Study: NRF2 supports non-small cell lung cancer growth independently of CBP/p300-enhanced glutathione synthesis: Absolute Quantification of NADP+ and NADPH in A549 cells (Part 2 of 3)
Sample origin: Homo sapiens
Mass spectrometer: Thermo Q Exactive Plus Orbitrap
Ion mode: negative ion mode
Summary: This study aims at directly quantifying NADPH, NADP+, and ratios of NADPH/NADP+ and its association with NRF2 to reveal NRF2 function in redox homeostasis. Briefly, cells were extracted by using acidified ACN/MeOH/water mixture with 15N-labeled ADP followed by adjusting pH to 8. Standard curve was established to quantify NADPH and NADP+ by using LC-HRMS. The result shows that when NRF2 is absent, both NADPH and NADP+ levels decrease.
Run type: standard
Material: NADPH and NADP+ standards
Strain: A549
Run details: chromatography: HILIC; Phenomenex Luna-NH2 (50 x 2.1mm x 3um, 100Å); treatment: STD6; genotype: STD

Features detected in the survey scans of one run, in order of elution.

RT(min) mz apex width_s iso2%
2.09 184.010 8.4e4 23 -
2.09 215.995 4.8e4 14 -
2.09 71.039 3.5e4 15 -
2.09 188.952 2.8e4 4 -
2.09 132.996 2.7e4 13 -
2.10 219.007 1.3e6 54 -
2.10 155.947 9.5e5 7 -
2.10 175.996 4.1e5 58 -
2.10 155.002 2.2e5 3 -
2.10 457.999 1.8e5 34 -
2.10 91.030 5.2e4 15 -
2.10 396.983 3.6e4 29 -
2.10 261.186 3.6e4 3 -
2.10 71.039 3.4e4 32 -
2.10 650.980 3.2e4 7 -
2.10 622.006 2.9e4 2 -
2.10 176.989 7.1e4 23 -
2.10 137.025 3.1e4 8 -
2.11 65.015 1.1e6 3 -
2.11 223.029 3.3e4 4 -
2.11 278.929 2.7e4 3 -
2.12 299.013 8.0e4 2 -
2.12 143.072 3.9e4 7 -
2.12 221.155 3.5e4 3 -
2.12 76.970 3.9e5 2 -
2.12 527.323 2.8e4 4 -
2.12 141.032 2.8e4 5 -
2.12 207.030 2.7e4 2 -
2.13 216.979 7.5e4 3 -
2.13 201.979 4.4e4 7 -
2.13 93.035 3.2e4 35 -
2.13 194.955 2.7e4 4 -
2.13 441.018 7.9e4 8 -
2.13 60.020 5.9e4 3 -
2.13 379.989 4.3e4 2 -
2.13 272.922 3.1e4 2 -
2.13 210.008 2.9e4 3 -
2.13 173.962 2.8e4 17 -
2.14 360.017 7.6e4 27 -
2.14 216.973 7.3e4 2 -
2.14 217.030 6.0e4 3 -
2.14 157.087 4.0e4 4 -
2.14 382.982 3.6e4 16 -
2.14 143.108 2.7e4 3 -
2.14 94.981 9.6e5 6 -
2.14 216.989 2.7e5 45 -
2.14 284.031 4.3e4 12 -
2.14 172.950 4.0e4 2 -
2.14 293.945 3.4e4 9 -
2.14 74.025 3.2e4 8 -
2.14 85.030 2.9e4 12 -
2.15 101.061 3.0e4 9 -
2.15 75.009 2.8e4 4 -
2.15 525.307 2.9e4 3 -
2.16 178.986 1.9e5 54 -
2.16 220.011 9.3e4 33 -
2.16 172.101 5.3e4 4 -
2.16 174.985 5.1e4 3 -
2.16 237.993 4.1e4 4 -
2.16 172.105 3.0e4 8 -
2.17 217.072 3.7e4 11 -
2.17 497.992 3.2e4 3 -
2.17 217.033 6.2e4 2 -
2.17 269.013 5.7e4 21 -
2.17 216.970 5.2e4 1 -
2.17 141.000 4.1e4 19 -
2.17 175.047 2.8e4 10 -
2.18 132.982 1.4e6 1 -
2.18 382.013 1.1e5 69 -
2.18 216.980 1.0e5 4 -
2.18 141.028 5.3e4 17 -
2.18 238.990 3.6e4 12 -
2.18 141.033 3.5e4 4 -
2.18 435.275 3.0e4 3 -
2.18 161.980 2.8e4 11 -
2.18 155.947 9.7e5 2 -
2.18 203.023 4.1e5 55 -
2.18 223.001 3.9e4 32 -
2.18 216.142 3.1e4 4 -
2.18 703.908 3.0e4 2 -
2.18 217.107 2.9e4 7 -
2.19 344.999 8.7e4 25 -
2.19 299.023 4.1e4 4 -
2.19 796.936 3.8e4 3 -
2.19 235.083 3.6e4 4 -
2.19 130.087 2.8e4 9 -
2.19 90.972 1.7e5 21 -
2.19 157.036 9.3e4 10 -
2.19 433.296 8.7e4 15 -
2.19 194.982 3.5e4 13 -
2.19 210.008 3.5e4 13 -
2.19 536.975 3.2e4 3 -
2.19 225.997 2.7e4 3 -
2.20 172.081 2.4e5 9 -
2.20 497.313 1.3e5 91 -
2.20 202.978 9.2e4 8 -
2.20 174.985 5.7e4 4 -
2.20 217.030 4.5e4 1 -
2.20 714.933 4.1e4 24 -
2.20 147.030 3.2e4 3 -
2.20 157.054 4.4e4 9 -
2.20 285.026 4.1e4 16 -
2.20 236.166 3.3e4 2 -
2.20 216.935 3.1e4 7 -
2.20 650.953 3.1e4 2 -
2.20 276.931 3.0e4 3 -
2.21 132.982 1.3e6 2 -
2.21 217.035 6.5e4 2 -
2.21 527.323 4.7e4 3 -
2.21 84.951 3.6e4 12 -
2.21 216.915 3.4e4 5 -
2.21 517.004 3.3e4 19 -
2.21 221.155 3.2e4 4 -
2.21 622.005 3.1e4 9 -
2.22 141.030 4.3e4 6 -
2.22 149.011 3.6e4 4 -
2.22 556.943 3.2e4 9 -
2.22 379.989 2.9e4 7 -
2.22 98.025 2.8e4 6 -
2.22 203.001 3.0e4 8 -
2.22 215.093 2.9e4 5 -
2.22 75.009 2.9e4 36 -
2.23 509.313 4.1e4 15 -
2.23 80.917 6.6e4 16 -
2.23 212.120 3.3e4 19 -
2.23 122.023 2.8e4 7 -
2.23 242.979 2.6e4 8 -
2.24 94.981 9.8e5 4 -
2.24 157.036 9.0e4 19 -
2.24 361.012 5.6e4 16 -
2.24 60.020 5.4e4 2 -
2.24 210.977 3.4e4 5 -
2.24 216.954 3.1e4 4 -
2.25 135.971 7.2e5 5 -
2.25 83.025 3.2e5 46 -
2.25 172.082 2.5e5 3 -
2.25 172.081 2.4e5 16 -
2.25 641.955 4.7e4 2 -
2.25 416.980 3.3e4 11 -
2.25 125.043 3.3e4 5 -
2.25 539.323 3.3e4 7 -
2.25 172.994 3.1e4 9 -
2.25 254.949 3.0e4 22 -
2.25 136.937 3.6e5 56 -
2.25 621.002 1.5e5 67 -
2.25 80.965 5.5e4 10 -
2.25 449.291 4.1e4 12 -
2.26 65.015 1.2e6 5 -
2.26 216.970 6.9e4 3 -
2.26 172.101 4.5e4 6 -
2.26 390.255 3.1e4 10 -
2.26 272.922 2.9e4 12 -
2.26 155.947 1.1e6 6 -
2.26 76.970 3.3e5 8 -
2.26 137.937 4.6e4 6 -
2.26 103.040 3.9e4 6 -
2.27 94.981 9.7e5 4 -
2.27 600.952 3.5e4 5 -
2.27 213.150 2.8e4 4 -
2.27 141.012 3.7e5 17 -
2.27 202.978 8.3e4 11 -
2.27 172.950 5.4e4 4 -
2.27 174.985 4.9e4 3 -
2.27 525.344 3.7e4 8 -
2.28 283.029 2.1e5 38 -
2.28 216.986 1.7e5 11 -
2.28 247.041 4.2e4 39 -
2.28 137.036 4.0e4 18 -
2.28 199.007 3.5e4 17 -
2.28 352.929 5.4e4 13 -
2.28 202.126 3.0e4 26 -
2.28 194.989 2.9e4 26 -
2.29 157.054 4.3e4 7 -
2.29 135.971 6.8e5 2 -
2.29 217.029 4.1e4 3 -
2.29 641.956 3.0e4 3 -
2.30 105.020 3.5e4 45 -
2.30 143.021 3.9e5 22 -
2.30 203.030 6.1e4 21 -
2.30 101.061 2.9e4 5 -
2.31 65.015 1.1e6 1 -
2.31 208.935 4.1e5 114 -
2.31 172.950 5.8e4 4 -
2.31 802.952 3.8e4 19 -
2.31 147.030 3.6e4 6 -
2.31 117.929 2.9e4 9 -
2.31 174.985 4.6e4 2 -
2.32 94.981 9.7e5 3 -
2.33 73.030 5.2e5 24 -
2.33 216.979 6.0e4 2 -
2.33 217.033 5.8e4 12 -
2.33 77.970 3.6e4 10 -
2.33 141.023 3.2e5 163 -
2.33 216.935 2.9e4 6 -
2.34 523.021 3.2e4 22 -
2.34 137.987 3.2e4 6 -
2.34 217.029 3.3e4 4 -
2.34 129.046 2.9e4 19 -
2.34 216.956 2.8e4 3 -
2.35 216.970 6.3e4 5 -
